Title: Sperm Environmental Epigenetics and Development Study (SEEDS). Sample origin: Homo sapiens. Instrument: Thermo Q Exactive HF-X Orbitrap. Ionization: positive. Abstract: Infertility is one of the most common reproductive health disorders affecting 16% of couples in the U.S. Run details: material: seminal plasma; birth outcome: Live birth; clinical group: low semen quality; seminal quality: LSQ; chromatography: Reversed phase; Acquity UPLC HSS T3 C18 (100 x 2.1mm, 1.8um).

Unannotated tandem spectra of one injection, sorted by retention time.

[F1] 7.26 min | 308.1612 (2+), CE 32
MAJOR, over 33% | 110.0716 227.1645 227.6673 236.1700 250.1684 276.1532 285.1588 299.1496
MODERATE, 8 to 33% | 84.0441 84.0812 129.1026 167.0910 195.0882 213.1676 218.1601 218.6540 230.6264 236.6717 250.6696 259.1738 276.6562 285.6607 299.6592 304.1515
MINOR, up to 8% | 83.0602 102.0548 130.0496 314.1404

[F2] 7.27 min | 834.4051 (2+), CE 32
MAJOR, over 33% | 834.4005
MODERATE, 8 to 33% | 159.0765 216.0978 303.1292 738.3721 825.4128 825.8990 1260.6348
MINOR, up to 8% | 129.1020 141.0658 181.0602 187.0711 199.0717 268.0934 321.1403 408.1675 416.2830 572.3350 704.3939 738.8586 741.3782 773.3766 781.8884 782.3777 826.4038 860.4744 1161.6005 1261.6370

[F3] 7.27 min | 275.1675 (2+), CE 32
MAJOR, over 33% | 220.1570 229.1628 252.1653 275.1685
MODERATE, 8 to 33% | 110.0714 206.1595 220.6600 229.6626 243.1599 252.6665
MINOR, up to 8% | 172.1286 185.1361 191.6468 206.6615 214.1576 243.6599 260.9014 266.1634

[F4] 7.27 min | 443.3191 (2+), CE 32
MAJOR, over 33% | 112.1124 434.3137 443.3250
MODERATE, 8 to 33% | 84.0809 110.0720 425.8039 434.8137
MINOR, up to 8% | 72.0807 84.0441 98.0963 129.1015 129.1387 145.0600 249.6893 273.6262 416.7953 425.3192 426.3102 476.4769 841.3492

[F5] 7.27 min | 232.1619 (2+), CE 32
MAJOR, over 33% | 72.0811 84.0809 85.0285 143.0701 165.1158 173.1295 183.9123 200.1534 209.6388 224.1828
MODERATE, 8 to 33% | 55.0546 83.0854 98.0961 114.1029 132.1160 143.5814 151.1182 173.0819 182.1376 191.6366 195.6414 200.6308 201.0443 201.9230 209.1556 210.1382 215.1782 217.9552

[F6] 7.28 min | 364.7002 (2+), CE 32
MAJOR, over 33% | 84.0445 84.0805 129.1011
MODERATE, 8 to 33% | 67.3803 112.7203 116.0721 130.0499 184.2867 197.1291 216.5397 336.9353 444.9179

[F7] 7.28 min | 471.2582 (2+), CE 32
MAJOR, over 33% | 84.0809 86.0964 110.0715 201.1236 471.2583
MODERATE, 8 to 33% | 84.0446 88.0392 129.1023 156.0766 158.0927 397.7328 444.2885 462.2462 545.9885 550.9889 551.3294 551.6563 551.9868
MINOR, up to 8% | 74.0596 141.1023 183.1131 186.0876 195.0879 202.1271 276.1560 513.6440 552.3164 648.3472

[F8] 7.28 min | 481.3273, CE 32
MAJOR, over 33% | 481.3313
MODERATE, 8 to 33% | 436.3062
MINOR, up to 8% | 70.0653 81.0700 84.0450 84.0808 86.0965 110.0716 129.1032 130.0877 156.0782 201.1232 222.1508 224.0369 236.1637 238.0513 239.0517 306.2103 320.2216 334.2350 352.2489 365.2427 418.2955 437.3418 463.3203

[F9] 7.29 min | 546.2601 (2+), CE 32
MAJOR, over 33% | 110.0715 120.0812
MODERATE, 8 to 33% | 84.0446 84.0808 86.0964 129.1017 249.1217 267.1333 399.1982 537.2579 538.7869 615.2469 797.3930 825.3841
MINOR, up to 8% | 87.0558 101.0714 102.0550 115.0875 121.0848 130.0503 147.0769 356.6553 399.7022 413.1978 472.7371 501.2060 539.0394 826.3842

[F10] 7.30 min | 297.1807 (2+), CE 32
MAJOR, over 33% | 299.0618
MODERATE, 8 to 33% | 281.0511 283.0302 300.0630
MINOR, up to 8% | 73.0466 265.0180 267.0000

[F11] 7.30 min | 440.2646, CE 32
MAJOR, over 33% | 422.1958 440.2702
MINOR, up to 8% | 69.0700 84.0810 88.0398 110.0709 185.0973 216.0694 236.1646 246.1485 264.1616 302.7928 310.1054 338.1424 358.2395 376.2511 394.2620 404.1889 423.2090

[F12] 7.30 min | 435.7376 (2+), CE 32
MAJOR, over 33% | 72.0805 81.0697 84.0813 98.0956 110.0712 212.1388 400.2406 418.2526 532.2727
MODERATE, 8 to 33% | 88.0394 99.0801 180.7556 229.1176 320.1901 403.2252 631.3456 759.5676

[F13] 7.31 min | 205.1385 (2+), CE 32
MAJOR, over 33% | 118.0761 133.0810 139.0811 145.9665 177.9562 190.9966 191.9711 196.1331
MODERATE, 8 to 33% | 84.0808 84.9597 127.9565 132.0737 139.5824 141.9355 145.0808 146.0891 149.0234 159.9450 163.9767 169.1014 172.9862 186.9991 187.1263 196.6349 244.1697 262.1818 374.2333
MINOR, up to 8% | 152.0876

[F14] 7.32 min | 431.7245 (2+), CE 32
MAJOR, over 33% | 70.0652 120.0812 386.1781 596.3146
MODERATE, 8 to 33% | 74.0601 102.0551 120.0651 242.1197 249.1234 255.1087 267.1339 272.1351 284.6637 422.7186 568.3237 743.3903
MINOR, up to 8% | 121.0845 183.1493 228.1214 285.1663 298.6617 358.1850 369.1504 387.1764 423.2234 597.3170 715.3830 744.3845

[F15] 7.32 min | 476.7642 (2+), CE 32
MAJOR, over 33% | 84.0445 86.0965 110.0714 708.3435
MODERATE, 8 to 33% | 101.0710 129.0661 132.1019 223.1554 245.1865 251.1503 281.6403 290.6448 299.1592 354.6748 452.2265 580.2858 709.3433
MINOR, up to 8% | 178.1338 240.0981 290.1610 337.1541 365.1920 411.2165 434.2149 451.2401 469.2523 562.2708 597.3096

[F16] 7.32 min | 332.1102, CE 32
MAJOR, over 33% | 218.0787 332.1088
MODERATE, 8 to 33% | 110.0707 265.1694
MINOR, up to 8% | 84.0801 86.0956 99.9203 137.0199 156.0777

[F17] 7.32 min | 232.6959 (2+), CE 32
MAJOR, over 33% | 224.1826
MODERATE, 8 to 33% | 58.0653 85.0286 173.0481 183.9127 187.1640 201.0479 215.1777 215.6787 219.0222 224.6850 232.6970 336.2508 407.3283
MINOR, up to 8% | 72.0806 84.9596 112.1122 130.1129 143.0704 144.1283 155.0382 165.1142 167.1300 173.0816 187.6665 200.1541 201.9227 205.0117

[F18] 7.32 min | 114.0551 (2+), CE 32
MAJOR, over 33% | 68.0498 79.0541 82.0289 86.0711 96.0810 114.0526
MODERATE, 8 to 33% | 55.0183 69.0699 70.0648 72.0444 86.0598 96.0445 97.0646 105.0147

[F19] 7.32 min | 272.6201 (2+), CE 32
MAJOR, over 33% | 85.0285 156.0768 213.1126
MODERATE, 8 to 33% | 110.0714 111.0804 129.0910 202.9125 254.6093 255.1104 258.9013 263.6148 329.1062 371.1512 454.1618
MINOR, up to 8% | 55.0544 60.0811 86.0315 199.1064 212.0347 214.1161 218.8689 220.8847 227.1029 230.9069 233.5846 272.6173 311.0976 353.1435

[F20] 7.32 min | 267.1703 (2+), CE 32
MAJOR, over 33% | 120.0811
MODERATE, 8 to 33% | 99.0810
MINOR, up to 8% | 52.8509 81.0696 156.0764 164.9339 167.8007 180.1260 249.1089 249.1640 249.6626 258.1671 302.8268

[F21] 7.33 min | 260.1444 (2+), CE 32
MAJOR, over 33% | 85.0287 168.9258 183.9129 185.9289 203.9385 213.0981 213.9228 213.9603 227.9379 231.9707 251.7052
MODERATE, 8 to 33% | 63.6300 67.9353 84.0808 110.0714 112.1122 118.2472 156.0772 167.9174 186.9383 194.6514 195.0900 201.9253 219.8706 512.6718

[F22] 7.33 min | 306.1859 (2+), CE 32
MAJOR, over 33% | 205.1218 371.2281
MODERATE, 8 to 33% | 54.3665 55.0547 81.0706 84.0448 84.0807 129.1029 138.0912 147.1122 169.1018 187.1121 196.7178 206.1201 210.3849 219.8690

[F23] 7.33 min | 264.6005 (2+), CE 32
MAJOR, over 33% | 202.9847 220.9973 239.5817 248.5882
MODERATE, 8 to 33% | 55.0545 72.0076 84.9596 135.1151 172.9740 173.2220 218.5598 227.5622 228.5238 230.5776 232.9965 240.0866 251.0080 302.7990 406.1010 424.1025

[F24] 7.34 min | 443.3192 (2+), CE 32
MAJOR, over 33% | 84.0809 112.1124 434.3138 434.8145
MODERATE, 8 to 33% | 70.0653 72.0807 81.0694 98.0967 103.0388 110.0720 111.0550 120.0806 129.1396 255.1104 385.2023 385.6988 392.1902 411.7088 416.7984 425.2935 425.8032 426.2530 434.1969
MINOR, up to 8% | 69.0699 88.0388 100.9393 369.1546 392.6986

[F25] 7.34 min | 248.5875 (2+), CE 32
MAJOR, over 33% | 84.0797 84.9595 89.7989 96.5500 159.0645 174.9013 185.9083 202.8949 208.8873 219.9496 234.9539 282.3849
MODERATE, 8 to 33% | 53.3421 64.0486 120.0831 207.8835

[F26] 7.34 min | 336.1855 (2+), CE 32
MAJOR, over 33% | 86.0964 110.0715 156.0768
MODERATE, 8 to 33% | 81.0693 84.0446 84.0802 101.0711 112.1121 132.1022 136.0770 157.0812 196.0649 218.8691 253.0854 288.6053 294.6053 295.1014 303.6074 317.1164 319.1403 320.1421 367.6335 381.6353

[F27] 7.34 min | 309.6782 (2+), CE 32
MAJOR, over 33% | 110.0713 136.0768 152.5805
MODERATE, 8 to 33% | 55.9524 57.7196 72.9372 84.0446 84.0809 102.0548 130.0500 147.0762 156.0781 166.5788 167.0922 190.8726 208.8837 218.8690 232.0981 236.8788 250.1102 260.1474 262.8963 265.1924 268.9329 269.1581 384.0155

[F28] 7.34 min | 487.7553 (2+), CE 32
MAJOR, over 33% | 110.0714 442.2703 487.7557
MODERATE, 8 to 33% | 86.0965 156.0772 178.1340 223.1557 251.1501 611.2745 724.3611 837.4446
MINOR, up to 8% | 70.0651 81.0700 83.0600 84.0443 119.0855 136.0867 138.0669 201.1231 422.2057 424.2617 425.2482 444.2854 470.2651 498.1878 565.2673 725.3614 838.4504

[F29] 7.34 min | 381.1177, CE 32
MAJOR, over 33% | 205.0861
MODERATE, 8 to 33% | 381.1121
MINOR, up to 8% | 163.0752

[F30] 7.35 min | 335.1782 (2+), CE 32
MAJOR, over 33% | 110.0713 156.0771 319.1415
MODERATE, 8 to 33% | 75.9359 81.0695 86.0959 87.0609 87.1848 91.0539 112.1126 136.0750 173.1637 261.0617 299.1982 301.1304 302.7918 308.1661 315.2074

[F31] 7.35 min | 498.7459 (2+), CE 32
MAJOR, over 33% | 498.7449
MODERATE, 8 to 33% | 72.0809 84.0448 84.0814 86.0966 110.0715 129.1021 442.2070 480.3229 974.5051
MINOR, up to 8% | 87.0554 88.0389 101.0707 127.0869 130.0505 136.0756 143.1182 147.0768 186.1240 201.1235 385.6639 442.7032 490.2361 521.6136 521.9520 592.9785 593.3204 593.6536

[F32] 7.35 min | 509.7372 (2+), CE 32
MAJOR, over 33% | 110.0715 156.0771 463.2994 509.7396
MODERATE, 8 to 33% | 72.0808 95.0605 111.0748 112.0867 157.0797 445.2878 464.2997 465.3178 491.2873 494.7325
MINOR, up to 8% | 83.0603 127.3139 127.3380 427.2777 446.2785 462.2993 492.2926 495.2309 500.7303

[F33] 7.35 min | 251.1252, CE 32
MAJOR, over 33% | 188.9707 193.0846 206.9805 218.9807 236.9922
MODERATE, 8 to 33% | 84.9598 98.9846 174.9529 192.9662 220.9951 222.9818 236.9491
MINOR, up to 8% | 58.9169 80.0977

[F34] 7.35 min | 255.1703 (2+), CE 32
MAJOR, over 33% | 84.9600 215.1636 223.0636 225.0438 227.0207 237.1611 237.6619 240.9375 241.0390 246.1655 409.2698
MODERATE, 8 to 33% | 66.1554 66.2571 74.0599 80.6818 81.0710 113.9588 114.1029 146.8945 168.1261 196.9199 222.9256 227.0647 241.9408 257.0349 321.4623 400.3657

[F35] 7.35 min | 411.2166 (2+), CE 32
MAJOR, over 33% | 84.0444 86.0964 101.0717 110.0714
MODERATE, 8 to 33% | 84.0809 129.0667 198.0891 223.1563 240.1013 251.1493 281.6411 290.6477 299.1602 337.1573 434.2200 452.2273 580.2905 708.3530
MINOR, up to 8% | 60.0450 67.4472 72.0813 99.0560 144.6067 171.1123 191.4747 354.6800 376.1528 469.2458

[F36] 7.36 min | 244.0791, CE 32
MAJOR, over 33% | 244.0779
MODERATE, 8 to 33% | 181.9168 185.9099 226.0711
MINOR, up to 8% | 146.9755 197.9433 215.9590 229.9295

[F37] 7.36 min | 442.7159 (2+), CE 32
MAJOR, over 33% | 110.0719 434.3134 442.7156
MODERATE, 8 to 33% | 70.0652 72.0809 81.0693 84.0807 103.0392 112.1123 424.2606 425.2427 707.3326
MINOR, up to 8% | 85.0646 129.1381

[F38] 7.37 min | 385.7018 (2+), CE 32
MAJOR, over 33% | 74.0601 84.0450 110.0713 156.0766 358.6839 367.6909
MODERATE, 8 to 33% | 56.0498 105.0705 145.4239 237.1291 319.1343 349.6800 368.1978 376.6930 420.1843 454.6658 488.2803 633.3183 641.9226

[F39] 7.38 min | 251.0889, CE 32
MAJOR, over 33% | 188.9693 206.9806 218.9795 236.9914 251.0874
MODERATE, 8 to 33% | 98.9845 174.9560 192.9661 193.0837 204.9652 220.9966 222.9780
MINOR, up to 8% | 55.9301 81.0701 159.0145 202.9853 236.9500

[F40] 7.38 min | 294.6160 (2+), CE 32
MAJOR, over 33% | 84.9599 190.8718 208.8835 218.8686 235.0940 236.8782 248.9019 250.8936 261.9077 268.9050 271.1707 279.9182
MODERATE, 8 to 33% | 59.4753 61.3760 84.0448 84.0812 143.8817 174.9001 198.9838 226.8943 230.8914 248.1689 248.5932 253.1052 262.8978

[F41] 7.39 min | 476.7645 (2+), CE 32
MAJOR, over 33% | 360.2532 378.2639 396.2745 458.2308
MODERATE, 8 to 33% | 84.0442 86.0967 101.0710 110.0715 201.1246 248.1646 379.2676 397.2778 440.2208 459.2315
MINOR, up to 8% | 72.0808 84.0808 119.0504 119.0677 129.1026 159.1177 223.1545 230.1546 251.1495 342.2448 360.3514 361.2589 470.2314 708.3393

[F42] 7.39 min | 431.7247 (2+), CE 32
MAJOR, over 33% | 84.0805 89.0600 110.0717 133.0861 369.2293 387.2351
MODERATE, 8 to 33% | 70.0653 84.0447 85.0592 88.0396 112.7686 120.0818 129.1036 177.1153 357.1170 415.2495 424.9083 464.8334

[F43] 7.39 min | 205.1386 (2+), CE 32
MAJOR, over 33% | 118.0759 133.0811 139.0810 187.1285 190.9964 196.1336 205.1383
MODERATE, 8 to 33% | 71.0856 84.0808 127.9561 132.0737 139.5820 145.0806 145.9662 146.0896 159.9457 172.9865 177.9564 187.6298 191.9727 196.6347 244.1705 262.1810 374.2327
MINOR, up to 8% | 148.0847 163.9773 187.0026 392.2433

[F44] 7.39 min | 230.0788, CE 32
MAJOR, over 33% | 230.0784
MINOR, up to 8% | 53.5791 55.6555 56.1318 63.5171 65.3244 83.4822 170.9174 192.6526 205.9361

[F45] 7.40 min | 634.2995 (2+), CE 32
MAJOR, over 33% | 110.0715 212.1398 612.3066 612.8030
MODERATE, 8 to 33% | 101.0711 113.0710 120.0811 129.1023 136.0754 201.1236 240.1345 885.4039 984.4733
MINOR, up to 8% | 102.0553 112.0878 114.0555 141.0667 156.0775 243.1068 559.7836 582.2767 603.3066 603.8035 627.6959 631.3083 756.3747 981.5046 985.4855

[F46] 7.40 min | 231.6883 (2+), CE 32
MAJOR, over 33% | 72.0811 81.0697 83.0852 85.0285 143.0701 173.1319 183.9130 217.0311 217.9539
MODERATE, 8 to 33% | 55.0545 84.0804 84.9594 112.1123 160.1100 173.0802 173.6310 185.0041 198.9840 199.0209 199.1475 199.9433 200.1524 201.9235 203.0158 213.9577 219.1384 223.1761 391.2908

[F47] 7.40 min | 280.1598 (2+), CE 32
MAJOR, over 33% | 226.1565 240.1553 262.1472 271.1552 299.0621
MODERATE, 8 to 33% | 55.0442 70.0652 72.0813 85.8460 87.0779 112.0866 114.1026 156.0773 175.1206 221.0201 231.1478 235.8912 240.2071 240.6554 248.1485 249.1591 253.1415 262.6505 271.6559

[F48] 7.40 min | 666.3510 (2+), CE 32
MAJOR, over 33% | 110.0715 187.1442 778.7200 779.0556 779.3912
MODERATE, 8 to 33% | 101.0711 129.1026 130.0503 136.0757 142.1233 147.0764 157.0978 197.1296 201.1225 215.1405 310.2130 416.2747 584.5487 772.7132 773.0502 779.7271 783.6917 784.0283 784.3655 784.7018 816.4180 816.7476 817.0854

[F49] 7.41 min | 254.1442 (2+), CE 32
MAJOR, over 33% | 223.1436 240.9379 245.1380 254.1414
MODERATE, 8 to 33% | 50.5065 70.0648 114.1038 165.1019 204.0993 213.1328 222.1379 223.6468 236.1433 263.9001 302.8203 415.6427

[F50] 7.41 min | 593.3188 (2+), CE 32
MAJOR, over 33% | 84.0445 84.0808 86.0967 110.0715 682.3560
MODERATE, 8 to 33% | 101.0714 120.0809 129.0670 129.1021 130.0504 136.0763 141.0662 147.0766 157.1000 187.1437 197.1297 201.1253 215.1419 422.2531 460.2822 479.3252 676.3520 681.6747 682.0167 682.6877 687.3206 720.0330
MINOR, up to 8% | 516.2944

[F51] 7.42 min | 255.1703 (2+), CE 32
MAJOR, over 33% | 84.9598 223.0625 225.0430 237.1605 240.9377 241.0363
MODERATE, 8 to 33% | 70.0646 75.1377 114.1028 163.1495 196.9186 212.9436 214.9301 215.1665 224.1709 227.0182 237.6613 238.1039
